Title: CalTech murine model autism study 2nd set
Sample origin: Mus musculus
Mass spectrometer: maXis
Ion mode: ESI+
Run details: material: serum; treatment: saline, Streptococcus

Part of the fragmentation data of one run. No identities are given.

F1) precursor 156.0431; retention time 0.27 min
96.9203 16
110.0694 9
114.0601 11
156.0429 100

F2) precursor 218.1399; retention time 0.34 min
85.0292 61
114.0240 6
125.9939 6
127.0372 10
128.9473 7
133.0070 7
159.0628 12
180.9060 6
184.9802 8
218.1423 100

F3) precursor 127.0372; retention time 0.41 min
84.9605 24
101.0314 11
102.9724 17
105.0216 15
111.9787 10
115.0282 30
124.0387 15
127.0376 100

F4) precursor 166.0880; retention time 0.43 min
84.9599 11
118.9474 3
119.0189 3
120.0811 100
127.0732 3
142.0206 3
149.0600 3
152.0118 3
162.0058 13
166.0870 60

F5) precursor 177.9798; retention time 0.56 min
114.9727 8
130.9688 9
137.0215 9
143.0708 8
150.0163 26
151.0223 8
153.9631 8
160.0756 100
160.9651 8
161.0802 13

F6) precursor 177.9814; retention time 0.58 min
131.0045 11
132.9711 9
133.0027 4
151.9378 6
153.9322 4
158.9598 12
160.0410 8
160.0776 100
161.0794 16
177.9800 14

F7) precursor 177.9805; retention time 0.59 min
74.9549 6
84.9595 8
128.9487 5
150.0167 13
159.9783 7
160.0766 100
162.0536 7
165.9819 7
166.9912 7
172.9733 6

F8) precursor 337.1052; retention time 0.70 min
225.0466 7
232.9111 6
249.9909 10
313.0053 9
319.8783 15
331.1705 11
337.1089 100

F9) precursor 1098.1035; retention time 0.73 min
159.0678 4
160.0764 100
161.0812 28
177.0598 6
177.1039 89
177.1354 4
179.1071 7
677.9728 4
921.9982 5
922.0323 6

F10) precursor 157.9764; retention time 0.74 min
97.9614 22
106.9925 33
113.9649 70
114.9745 39
116.9763 34
131.0227 24
131.9773 100
134.9875 60
141.9585 92
153.0280 20

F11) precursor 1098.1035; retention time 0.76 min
160.0776 91
161.0794 17
177.1042 100
178.1065 12
328.8919 3
917.6941 3
921.9324 3
921.9980 3
923.0131 3
1047.8993 4

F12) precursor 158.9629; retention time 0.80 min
97.9685 100
98.9688 30
113.9643 87
114.9634 28
115.9770 30
117.0562 36
118.9458 25
131.9730 63
138.9989 23
141.9577 93

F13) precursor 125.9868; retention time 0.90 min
84.9607 100
99.0028 14
102.9673 20
108.9125 10
115.9226 7

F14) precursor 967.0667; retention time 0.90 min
247.9281 5
341.9406 6
342.9380 6
357.9708 4
677.9670 5
789.9996 11
919.0903 4
921.8914 8
922.0074 100
923.0048 26

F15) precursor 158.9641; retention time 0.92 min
97.9696 100
113.9623 75
114.9712 13
115.0589 12
115.9765 13
117.0528 12
131.9747 27
133.0593 18
141.9603 72
142.0704 12

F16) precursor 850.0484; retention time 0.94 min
183.9522 11
222.1367 12
484.0181 12
493.6591 10
611.8050 11
626.8077 10
747.8246 10
807.9465 19
808.0013 100
850.0507 47

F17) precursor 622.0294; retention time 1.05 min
265.9539 7
335.1924 4
391.9813 5
455.9849 5
477.9885 8
521.9282 5
530.8052 4
540.0034 13
559.4006 5
622.0308 100

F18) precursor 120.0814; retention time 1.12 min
96.9924 12
102.9682 4
120.0828 100

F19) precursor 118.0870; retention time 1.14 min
74.9463 4
106.0111 8
118.0888 100

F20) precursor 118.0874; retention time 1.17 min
107.9505 6
118.0880 100

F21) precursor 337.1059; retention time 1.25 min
176.9354 12
186.0371 5
238.9670 8
250.9098 11
281.0903 17
304.1162 8
319.2912 7
320.9980 14
337.1104 100

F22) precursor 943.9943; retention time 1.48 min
523.8370 10
561.8321 9
671.2810 9
800.5125 10
817.3245 11
825.4185 9
828.9196 14
841.4475 11
852.8473 9
943.9870 100

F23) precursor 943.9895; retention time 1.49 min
195.0724 10
402.0225 10
551.1841 10
575.4785 11
595.3967 14
688.9295 13
733.7579 17
738.8391 10
775.7009 10
943.9835 100

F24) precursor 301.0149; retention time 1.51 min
185.0831 14
186.0915 49
204.0332 16
206.0307 9
219.0470 10
221.0596 100
223.0464 12
223.0630 12
299.2192 9
301.0146 39

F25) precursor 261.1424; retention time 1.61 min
84.0454 21
86.0939 25
116.9863 18
121.0059 35
132.0687 15
132.1048 100
244.1087 34
245.1274 23
246.9617 24
247.0041 18

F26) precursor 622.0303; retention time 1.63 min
243.9371 6
244.9271 6
245.9320 9
331.9885 6
340.9001 6
393.9716 8
397.3869 5
475.9878 6
540.0067 12
622.0326 100

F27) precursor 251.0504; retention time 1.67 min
87.0869 10
114.0682 11
120.0434 28
147.0564 42
178.0352 13
205.0409 10
209.1229 8
228.0499 10
233.0381 7
251.0490 100

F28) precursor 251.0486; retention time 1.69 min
119.8909 7
120.0441 24
140.9851 5
147.0543 28
171.0673 6
186.9325 7
205.0472 16
209.1131 8
232.9997 6
251.0482 100

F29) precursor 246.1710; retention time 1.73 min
85.0305 43
116.9624 9
132.1047 9
183.9240 12
187.0939 16
201.1520 9
214.9789 10
235.0127 8
242.9006 8
246.1741 100

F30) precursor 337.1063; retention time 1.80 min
178.0240 11
192.9970 9
223.8510 15
247.0425 10
253.9298 9
286.9989 8
288.9319 10
298.8633 18
312.8840 8
337.1044 100

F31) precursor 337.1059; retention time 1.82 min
176.9412 17
178.9652 13
186.9854 14
190.9640 11
205.0746 10
238.0589 13
271.9893 11
304.9966 12
308.0683 12
337.1021 100

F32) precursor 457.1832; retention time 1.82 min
150.0630 6
303.0402 7
342.0727 7
362.9680 9
365.8280 7
381.1465 6
396.3951 8
421.1992 8
455.2642 7
457.1823 100

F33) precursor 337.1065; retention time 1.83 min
125.0998 10
134.0114 10
196.9381 15
201.9904 12
221.0199 11
227.9425 15
234.9120 17
284.8874 12
308.9882 9
337.1041 100

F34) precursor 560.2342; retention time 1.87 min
89.0635 13
118.0864 11
169.0785 14
282.1106 11
466.4986 11
482.7235 12
509.0786 10
518.9990 18
536.4659 11
560.2333 100

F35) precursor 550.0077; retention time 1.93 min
115.9597 21
327.1288 19
348.4041 18
437.8823 16
470.9809 17
490.7155 17
524.1466 17
525.9890 28
526.9973 100
538.5059 30

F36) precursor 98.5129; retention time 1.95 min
86.0118 33
87.0062 96
88.0050 23
88.0233 27
95.0170 36
96.0112 100

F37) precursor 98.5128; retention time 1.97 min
77.0047 8
87.0052 85
88.1091 25
96.0109 100

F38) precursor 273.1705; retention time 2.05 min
142.1217 7
168.9567 8
173.0463 10
189.9884 11
201.0358 7
226.9699 8
237.1591 8
245.0675 8
249.8566 8
273.1676 100

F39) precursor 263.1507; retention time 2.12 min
98.9610 12
113.0602 100
114.0655 13
165.9850 15
187.0609 17
192.9757 12
199.9547 22
228.2538 16
247.0880 12
253.0196 14

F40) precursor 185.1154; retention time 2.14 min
114.9676 9
127.0993 10
131.0507 30
160.9724 16
160.9986 10
163.1123 26
163.9630 9
181.0108 13
181.9537 15
185.1152 100

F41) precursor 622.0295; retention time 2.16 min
133.0865 15
245.9435 7
393.2125 6
437.2415 8
475.9969 7
489.1313 6
558.0217 7
589.3491 9
619.8647 6
622.0303 100

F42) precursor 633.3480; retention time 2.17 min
89.0607 13
133.0860 5
277.0966 3
608.3136 4
622.3466 18
622.8498 12
630.3355 28
630.8420 14
631.3555 8
633.3428 100

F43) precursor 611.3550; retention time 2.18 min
87.0476 33
89.0628 40
133.0860 48
270.1923 36
493.2873 37
549.2916 28
600.3438 32
608.3169 100
608.8522 44
609.3478 32

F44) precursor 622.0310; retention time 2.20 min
89.0619 13
133.0849 8
158.0878 7
239.0952 6
247.9313 13
274.9318 7
455.9847 7
540.0026 14
609.2743 7
622.0278 100

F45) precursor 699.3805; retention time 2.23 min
89.0603 15
133.0853 17
177.1128 8
688.3864 18
688.8973 9
689.3923 6
696.3692 30
696.8994 32
697.3950 28
699.3819 100

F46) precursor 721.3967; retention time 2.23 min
89.0600 11
133.0858 11
481.2569 6
710.3993 17
710.8946 6
711.4080 10
718.3834 37
718.8905 29
719.4086 14
721.3915 100

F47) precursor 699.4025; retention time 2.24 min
89.0612 74
113.0588 22
133.0870 51
177.1094 33
283.1671 22
688.3842 38
688.8825 39
696.3692 59
696.9004 100
697.4044 47

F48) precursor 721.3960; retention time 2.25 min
89.0595 12
133.0898 13
177.1126 11
393.2178 6
710.3946 8
710.9044 11
718.3802 25
718.8918 27
719.4188 16
721.3926 100

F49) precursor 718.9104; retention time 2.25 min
87.0428 15
89.0603 49
133.0871 100
177.1118 19
365.1519 18
526.3089 20
613.3591 17
710.4160 19
710.9102 28
718.9178 92

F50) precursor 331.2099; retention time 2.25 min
116.0675 5
149.0632 5
189.9198 7
195.1431 5
244.7611 5
263.8831 5
285.0236 7
290.0421 6
329.1979 28
331.2104 100

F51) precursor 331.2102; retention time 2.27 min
85.0283 8
151.0760 9
187.0641 11
245.0900 15
259.0609 8
262.9319 11
282.9630 8
291.0058 10
329.1922 36
331.2083 100

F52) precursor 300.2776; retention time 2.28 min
140.1445 17
141.1504 6
157.0134 5
171.1297 7
209.1556 7
220.0326 5
235.1661 6
276.1294 5
280.0437 5
300.2793 100

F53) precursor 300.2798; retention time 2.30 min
140.1145 5
140.1434 29
232.0016 4
235.1632 6
244.0493 4
255.0451 4
257.0376 4
272.0897 4
279.0481 5
300.2788 100

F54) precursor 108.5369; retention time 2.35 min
80.0518 24
87.0052 100
92.0502 16
95.0124 28
95.0319 22
99.9483 16

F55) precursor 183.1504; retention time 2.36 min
97.9695 16
131.9765 17
141.9654 17
155.1317 12
156.1140 13
156.1384 100
156.9809 8
157.1419 9
159.9711 36
183.1513 64

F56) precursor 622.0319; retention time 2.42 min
136.0757 5
199.1138 6
210.9296 6
221.1002 6
269.9409 6
331.9561 6
353.9516 5
540.3359 6
613.8684 8
622.0307 100

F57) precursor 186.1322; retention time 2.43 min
75.0264 13
117.9842 19
118.9442 15
127.0964 14
142.9713 21
145.1035 25
161.9717 13
163.1160 100
181.1252 19
186.1312 43

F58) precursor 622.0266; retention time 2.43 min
86.0963 10
120.0806 8
223.1142 6
251.1043 7
306.9408 7
349.3854 6
351.9495 7
477.9851 12
613.8453 13
622.0296 100

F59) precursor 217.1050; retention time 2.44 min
102.9716 10
151.9449 11
155.9834 14
167.0253 12
169.0080 17
174.0129 15
188.0514 16
192.9222 16
211.0173 11
217.1047 100

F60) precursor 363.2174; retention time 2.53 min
121.0660 11
174.1060 17
184.1242 12
204.9728 13
205.1226 11
254.9463 19
299.2040 12
327.1998 11
338.9932 12
363.2223 100
